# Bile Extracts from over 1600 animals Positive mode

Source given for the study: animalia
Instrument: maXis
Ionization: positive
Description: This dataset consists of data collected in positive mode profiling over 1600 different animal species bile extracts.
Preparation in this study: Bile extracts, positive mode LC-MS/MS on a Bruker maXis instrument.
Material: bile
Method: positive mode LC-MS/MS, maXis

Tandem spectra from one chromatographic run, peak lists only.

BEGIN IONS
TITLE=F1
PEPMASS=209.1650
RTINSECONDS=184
105.0756 21
107.0797 15
118.0674 12
120.0843 15
134.0936 17
135.0979 26
136.0774 18
137.0818 13
137.1059 17
138.1293 12
147.0891 13
148.1010 13
150.1307 100
151.0622 11
154.0724 13
156.0825 13
163.1186 22
167.0614 13
168.0851 37
178.1073 11
182.0607 28
182.0977 34
183.0960 61
191.1335 13
192.0902 11
193.0919 18
194.0887 16
207.1852 31
END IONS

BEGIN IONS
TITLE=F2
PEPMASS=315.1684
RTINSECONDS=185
95.0643 7
137.0386 8
158.0791 7
158.1219 9
170.1011 7
173.1134 7
183.0975 8
187.0780 8
191.0955 7
197.0682 8
198.1035 9
198.1226 10
202.1185 8
207.1500 7
209.0956 8
211.0920 9
212.1190 9
212.1594 8
215.0987 17
215.1199 49
216.1259 9
225.0993 8
227.0987 12
253.1833 7
258.1531 8
277.1236 8
313.2259 8
315.1677 100
END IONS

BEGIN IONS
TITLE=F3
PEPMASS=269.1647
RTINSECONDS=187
107.0905 5
108.0481 6
121.0667 7
134.0686 8
135.0838 7
138.0589 9
140.0754 11
149.0209 7
149.1119 8
150.1276 8
151.1292 9
156.0836 6
168.0922 7
184.0926 6
189.0646 6
192.1752 8
193.1395 7
224.1132 6
225.0997 12
225.1560 7
226.1021 5
235.1710 8
240.1632 7
253.0982 10
254.0947 6
267.1139 9
267.1818 6
269.1645 100
END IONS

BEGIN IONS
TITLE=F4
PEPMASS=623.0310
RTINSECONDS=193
269.9359 3
287.9431 4
289.9454 7
309.9532 3
329.9606 4
331.9513 11
333.9489 4
349.9666 4
351.9618 8
352.9427 4
353.9518 4
373.9670 4
391.9712 3
393.9724 23
395.9682 6
411.9805 4
413.9757 15
415.9731 16
455.9878 23
457.9810 5
475.9938 23
477.9889 38
478.9830 4
540.0069 100
541.0098 10
558.0157 31
559.0295 4
623.0317 84
END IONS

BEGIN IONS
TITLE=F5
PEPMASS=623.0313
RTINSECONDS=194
267.9422 4
269.9335 4
274.9368 6
287.9503 5
289.9451 8
291.9366 5
311.9432 4
329.9582 4
331.9550 12
333.9534 5
351.9586 10
352.9452 5
353.9527 5
373.9612 5
391.9745 5
393.9712 26
413.9763 16
415.9690 14
455.9839 21
457.9850 7
475.9948 24
477.9890 40
478.9873 5
540.0054 100
541.0061 13
558.0173 34
559.0258 5
623.0333 98
END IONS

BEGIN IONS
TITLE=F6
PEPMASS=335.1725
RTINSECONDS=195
95.0896 4
98.1017 5
103.0612 4
119.0530 3
120.0852 5
121.0296 4
121.0682 25
122.0719 5
137.0511 3
166.0043 3
180.0781 20
192.0774 3
201.1334 3
215.1189 99
216.1232 15
217.0902 6
217.1295 4
333.1678 4
335.1744 100
END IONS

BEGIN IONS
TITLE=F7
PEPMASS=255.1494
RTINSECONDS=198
103.0582 23
105.0722 100
106.0735 20
107.0544 8
110.0625 11
119.0769 6
120.0822 35
121.0286 6
121.0689 18
132.0548 8
132.0880 7
133.1038 6
138.0546 56
162.1067 6
170.0974 6
176.1466 7
179.0894 6
193.0938 6
193.1342 6
194.0703 6
208.1212 6
210.0807 6
210.1300 93
211.1393 19
221.0786 6
236.1047 13
237.1132 6
253.1810 8
END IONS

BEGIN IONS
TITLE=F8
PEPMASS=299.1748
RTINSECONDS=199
103.0575 6
107.0548 2
121.0348 1
121.0692 3
131.0552 1
134.0949 2
136.0914 1
147.1018 1
149.1112 5
150.0885 1
150.1166 10
151.1247 31
152.1227 2
163.1277 5
164.1324 8
166.0832 1
201.0748 1
207.1150 5
208.0780 2
208.1209 9
231.1531 1
253.1846 2
255.1221 1
256.1271 1
281.1773 1
297.1666 1
297.1899 1
299.1749 100
END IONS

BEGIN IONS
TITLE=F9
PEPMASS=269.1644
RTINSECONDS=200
95.0614 7
99.0935 7
138.0606 7
145.0556 8
154.0931 9
158.0862 8
163.0875 7
169.0880 8
169.1708 20
170.0980 14
178.0922 8
180.0874 8
181.0712 8
185.0594 7
193.1193 7
223.1070 7
225.1239 9
226.1114 8
228.1054 8
237.1862 9
240.1093 8
241.1283 7
242.1795 9
251.1510 13
251.2087 7
252.1495 7
267.2119 7
269.1628 100
END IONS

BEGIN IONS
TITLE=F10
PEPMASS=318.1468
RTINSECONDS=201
137.0473 15
147.0921 7
158.0592 7
162.0576 6
162.0966 6
170.0944 8
172.0768 10
179.1121 6
182.1150 6
183.0924 6
185.0994 8
188.0883 6
201.1388 6
202.0937 6
202.1256 6
203.1254 6
206.0924 6
216.0720 6
224.0893 7
229.0853 8
235.1048 6
243.1160 14
244.1225 6
252.1028 6
276.0927 8
304.1960 6
316.1399 7
318.1452 100
END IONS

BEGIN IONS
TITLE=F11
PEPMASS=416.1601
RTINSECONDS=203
103.0614 4
107.0547 4
120.0459 49
121.0669 6
137.0755 4
137.0962 4
152.0684 5
158.0855 5
160.1042 5
180.0946 4
185.0616 4
188.0881 7
197.0784 4
198.0945 4
202.0711 5
217.1277 5
222.0912 100
223.0931 9
249.0779 4
265.0984 59
266.0912 8
267.1032 9
274.1379 4
295.1398 5
297.1552 4
339.1715 4
340.1946 5
414.2574 4
END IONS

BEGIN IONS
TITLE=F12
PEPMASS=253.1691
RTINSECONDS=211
103.0597 2
105.0271 2
105.0739 7
121.0615 2
126.0614 1
150.1214 1
151.1273 8
152.1110 1
164.1307 4
169.0871 1
170.0948 2
172.0860 1
178.1068 2
178.1266 2
182.0976 2
192.1341 2
192.1795 2
197.1201 2
208.0761 1
210.1263 2
211.1225 5
212.1104 2
212.1284 2
225.1476 2
235.1819 2
236.1823 1
251.2017 3
253.1697 100
END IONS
